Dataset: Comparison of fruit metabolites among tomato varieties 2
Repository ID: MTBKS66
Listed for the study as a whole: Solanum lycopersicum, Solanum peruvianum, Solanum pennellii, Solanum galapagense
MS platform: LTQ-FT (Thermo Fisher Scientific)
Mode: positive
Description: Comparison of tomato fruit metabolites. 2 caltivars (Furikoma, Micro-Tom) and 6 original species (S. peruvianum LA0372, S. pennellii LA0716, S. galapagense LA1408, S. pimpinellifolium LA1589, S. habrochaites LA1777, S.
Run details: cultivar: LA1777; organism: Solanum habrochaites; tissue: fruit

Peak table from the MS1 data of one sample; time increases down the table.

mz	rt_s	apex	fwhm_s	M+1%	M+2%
239.212	1289	1.8e4	11	-	-
541.282	1289	1.5e4	16	-	-
507.143	1289	1.4e4	10	-	-
382.030	1289	1.0e4	15	-	-
379.039	1291	4.8e4	16	-	-
290.175	1291	4.1e4	7	-	-
411.202	1291	4.0e4	11	-	-
573.245	1291	1.6e4	7	-	-
143.118	1291	1.1e4	11	-	-
1002.531	1293	8.0e4	7	-	-
551.095	1293	5.7e4	7	-	-
249.149	1293	4.8e4	9	-	-
589.240	1293	2.3e4	14	-	-
485.130	1293	1.4e4	18	-	-
671.256	1294	3.1e4	14	-	-
527.214	1294	2.2e4	9	-	-
413.223	1294	7.5e3	16	-	-
411.197	1294	5.9e3	9	-	-
840.353	1296	6.2e4	8	-	-
499.218	1296	4.8e4	12	-	-
371.213	1296	1.6e4	12	-	-
610.298	1296	5.8e3	19	-	-
378.031	1298	5.7e4	85	-	-
380.037	1298	9.1e3	23	-	-
431.223	1300	2.3e4	6	-	-
308.001	1300	1.6e4	19	-	-
824.285	1300	6.5e3	16	-	-
448.255	1302	5.9e4	14	-	-
343.103	1302	4.6e4	10	-	-
507.158	1302	3.6e4	8	-	-
609.301	1302	1.1e4	14	-	-
487.168	1302	1.1e4	29	-	-
507.143	1304	7.1e4	10	-	-
377.042	1304	5.6e4	31	-	-
503.185	1304	2.1e4	8	-	-
413.213	1304	1.4e4	14	-	-
143.118	1304	1.3e4	12	-	-
448.249	1304	9.5e3	27	-	-
380.042	1304	8.0e3	16	-	-
511.313	1306	4.2e4	8	-	-
251.164	1306	3.9e4	12	-	-
459.188	1308	7.7e4	8	-	-
476.214	1308	6.3e4	8	-	-
295.103	1308	4.1e4	8	-	-
290.176	1308	2.1e4	8	-	-
224.186	1308	1.4e4	46	-	-
309.998	1308	1.2e4	48	-	-
591.267	1310	4.9e4	12	-	-
755.318	1310	4.4e4	8	-	-
446.233	1310	3.1e4	8	-	-
1039.508	1310	1.4e4	14	-	-
378.048	1310	7.1e3	18	-	-
489.141	1312	4.4e4	6	-	-
1032.546	1314	6.9e4	8	-	-
371.207	1314	5.3e4	8	-	-
762.950	1314	5.0e4	8	-	-
576.391	1314	4.9e4	6	-	-
516.774	1314	4.6e4	10	50	-
233.154	1314	1.7e4	18	-	-
823.417	1314	1.6e4	8	-	-
382.030	1314	1.5e4	18	-	-
811.401	1314	8.6e3	37	-	-
519.151	1316	7.5e4	8	-	-
471.151	1316	1.9e4	8	-	-
1123.688	1316	1.3e4	24	-	-
395.207	1316	1.3e4	20	-	-
195.088	1316	1.3e4	52	-	-
558.249	1319	2.3e4	13	-	-
678.285	1319	1.1e4	10	-	-
463.198	1321	6.7e4	8	-	-
661.274	1321	4.9e4	12	-	-
411.115	1321	2.8e4	12	-	-
266.176	1321	2.1e4	9	-	-
252.168	1321	1.3e4	11	-	-
142.098	1322	6.3e4	9	-	-
1093.605	1322	3.4e4	7	-	-
325.114	1322	1.9e4	9	-	-
142.098	1324	7.3e4	5	-	-
251.165	1326	5.4e4	7	-	-
811.923	1326	1.9e4	22	-	-
449.259	1326	1.2e4	23	-	-
469.355	1328	2.5e4	9	-	-
198.185	1328	1.4e4	23	-	-
534.238	1330	3.1e4	11	-	-
267.159	1330	1.6e4	11	-	-
610.297	1330	8.1e3	22	-	-
415.233	1331	4.1e4	18	-	-
501.235	1331	2.4e4	9	-	-
872.508	1335	6.9e4	7	-	-
436.756	1335	6.1e4	7	-	-
416.354	1335	5.4e4	7	-	-
740.463	1335	5.0e4	7	-	-
619.211	1335	2.6e4	9	-	-
481.200	1335	1.6e4	7	-	-
378.020	1335	8.8e3	18	-	-
678.300	1337	8.3e4	9	-	-
499.211	1337	4.4e4	9	-	-
471.151	1337	2.0e4	7	-	-
643.262	1337	1.3e4	24	-	-
810.942	1337	1.0e4	11	-	-
